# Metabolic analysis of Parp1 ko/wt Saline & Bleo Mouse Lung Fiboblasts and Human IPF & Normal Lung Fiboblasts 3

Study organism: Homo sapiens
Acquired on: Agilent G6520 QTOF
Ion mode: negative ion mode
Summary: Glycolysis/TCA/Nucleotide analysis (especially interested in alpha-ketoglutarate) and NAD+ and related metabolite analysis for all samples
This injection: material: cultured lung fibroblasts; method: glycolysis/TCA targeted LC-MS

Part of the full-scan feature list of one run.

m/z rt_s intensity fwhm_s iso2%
332.914 1593 1.4e3 52 -
259.920 1596 1.4e3 53 -
199.000 1598 1.7e3 41 -
257.922 1605 1.5e3 27 -
136.936 1607 3.1e3 282 -
172.957 1610 2.5e4 348 -
154.946 1610 1.3e4 327 -
156.944 1610 1.5e3 59 -
257.925 1610 1.3e3 23 -
332.915 1610 1.3e3 30 -
292.890 1611 1.5e3 57 -
343.071 1618 1.4e3 17 -
336.896 1620 2.2e3 28 -
1176.234 1623 1.4e3 499 -
208.934 1624 1.0e4 401 -
210.931 1624 4.8e3 324 -
233.923 1625 1.7e3 66 -
235.181 1629 2.4e3 78 -
487.284 1634 1.6e3 43 -
288.910 1635 1.7e3 9 -
281.247 1637 1.6e3 15 -
265.146 1637 1.6e3 8 -
311.168 1639 2.8e3 20 -
293.177 1639 2.5e3 61 -
241.216 1639 1.4e3 49 -
255.232 1642 2.7e4 200 -
217.002 1652 3.3e3 209 -
288.908 1662 2.6e3 106 -
194.904 1662 1.6e3 7 -
174.955 1668 2.0e3 60 -
807.989 1668 1.6e3 172 -
234.921 1668 1.3e3 55 -
330.918 1679 1.5e3 105 -
157.122 1682 2.1e3 64 -
827.985 1686 1.4e3 62 -
209.933 1687 1.4e3 120 -
261.058 1688 2.0e3 18 -
128.035 1692 1.5e3 98 -
143.107 1701 1.3e3 76 -
285.100 1715 1.9e3 112 -
134.893 1730 1.5e3 97 -
261.055 1738 2.4e3 12 -
193.053 1753 1.6e3 107 -
312.906 1753 1.5e3 42 -
285.099 1756 2.3e3 51 -
258.920 1758 2.0e3 86 -
241.216 1760 1.3e3 40 -
261.057 1763 2.4e3 173 -
171.137 1772 1.7e3 124 -
193.054 1773 1.5e3 19 -
176.044 1777 1.7e3 196 -
227.201 1779 1.5e3 166 -
311.167 1789 1.7e3 48 -
241.216 1790 1.3e3 112 -
171.133 1831 1.3e3 11 -
249.032 1847 3.5e3 204 -
194.906 1856 2.2e3 279 -
143.106 1859 1.4e3 43 -
249.031 1861 3.4e3 54 -
261.055 1868 2.2e3 12 -
807.989 1871 1.7e3 62 -
581.956 1886 1.7e3 212 -
288.908 1889 1.4e3 122 -
208.071 1897 1.5e3 174 -
241.216 1898 1.3e3 59 -
176.044 1902 1.8e3 210 -
258.922 1911 1.5e3 11 -
728.995 1911 1.3e3 90 -
312.906 1929 1.4e3 29 -
171.137 1930 1.6e3 119 -
194.907 1933 1.4e3 6 -
143.107 1935 1.5e3 132 -
235.179 1936 1.4e3 17 -
284.267 1939 1.4e3 207 -
227.200 1945 1.4e3 71 -
249.031 1957 3.6e3 81 -
258.917 1959 1.7e3 9 -
194.905 1960 1.8e3 32 -
281.248 1962 1.4e3 77 -
258.920 1965 1.9e3 89 -
249.033 1978 3.5e3 15 -
330.918 1979 1.4e3 92 -
1040.039 1981 1.0e5 8 8
806.987 1981 2.5e4 9 -
727.992 1981 1.9e4 9 -
827.985 1981 6.6e3 8 -
581.956 1981 4.1e3 10 -
605.997 1981 2.3e3 256 -
151.052 1981 1.6e3 10 -
357.931 1981 1.4e3 8 -
208.072 1982 1.3e3 38 -
194.905 1987 1.8e3 93 -
193.053 1992 2.1e3 119 -
193.052 1995 1.5e3 9 -
194.907 2003 1.7e3 14 -
258.918 2025 1.9e3 12 -
248.042 2038 1.5e3 61 -
312.907 2047 1.3e3 124 -
193.052 2049 1.8e3 9 -
208.070 2051 1.5e3 28 -
